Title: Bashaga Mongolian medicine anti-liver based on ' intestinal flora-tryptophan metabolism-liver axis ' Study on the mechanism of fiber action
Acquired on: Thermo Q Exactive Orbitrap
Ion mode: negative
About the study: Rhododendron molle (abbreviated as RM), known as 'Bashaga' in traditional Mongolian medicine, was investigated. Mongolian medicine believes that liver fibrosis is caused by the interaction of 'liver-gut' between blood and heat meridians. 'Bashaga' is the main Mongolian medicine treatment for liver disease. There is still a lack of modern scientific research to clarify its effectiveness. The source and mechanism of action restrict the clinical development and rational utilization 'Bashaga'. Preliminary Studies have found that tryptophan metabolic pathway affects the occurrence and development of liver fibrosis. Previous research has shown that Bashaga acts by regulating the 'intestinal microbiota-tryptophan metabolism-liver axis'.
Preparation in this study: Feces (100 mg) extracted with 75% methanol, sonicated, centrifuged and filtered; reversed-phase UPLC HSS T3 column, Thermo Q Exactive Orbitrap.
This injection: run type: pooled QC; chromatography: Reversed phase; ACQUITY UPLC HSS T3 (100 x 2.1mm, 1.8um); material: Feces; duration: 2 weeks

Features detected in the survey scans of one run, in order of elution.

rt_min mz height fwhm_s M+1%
11.33 374.880 1.1e5 32 -
11.33 136.862 9.5e4 15 -
11.33 134.852 9.1e4 19 -
11.33 270.778 8.4e4 15 -
11.33 204.931 7.8e4 26 -
11.33 129.012 7.2e4 19 -
11.33 167.836 6.7e4 15 -
11.33 170.887 3.0e4 15 -
11.33 214.953 2.7e4 22 -
11.37 575.464 3.5e5 9 39
11.37 494.258 2.6e5 6 -
11.37 155.865 1.4e5 30 -
11.37 691.386 9.5e4 9 -
11.37 652.442 9.0e4 9 -
11.37 169.833 7.7e4 15 -
11.37 161.909 4.1e4 19 -
11.41 309.174 4.5e5 11 -
11.41 519.278 2.9e5 11 -
11.41 138.889 2.8e5 36 -
11.41 589.447 2.7e5 28 44
11.41 423.348 2.7e5 11 -
11.41 525.289 2.6e5 11 33
11.41 134.888 2.2e5 26 -
11.41 264.944 2.1e5 26 -
11.41 573.452 2.0e5 13 35
11.41 134.889 1.9e5 19 -
11.41 549.086 1.8e5 13 -
11.41 509.293 1.6e5 9 -
11.41 590.492 1.5e5 9 -
11.41 400.148 1.4e5 13 -
11.41 116.932 1.4e5 19 -
11.41 115.952 1.4e5 9 -
11.41 396.146 1.3e5 34 -
11.41 367.918 1.2e5 26 -
11.41 550.089 1.1e5 9 -
11.41 180.841 1.0e5 15 -
11.41 495.278 8.4e4 17 -
11.41 339.200 3.4e4 34 -
11.44 325.184 4.4e5 39 -
11.44 133.922 2.7e5 32 -
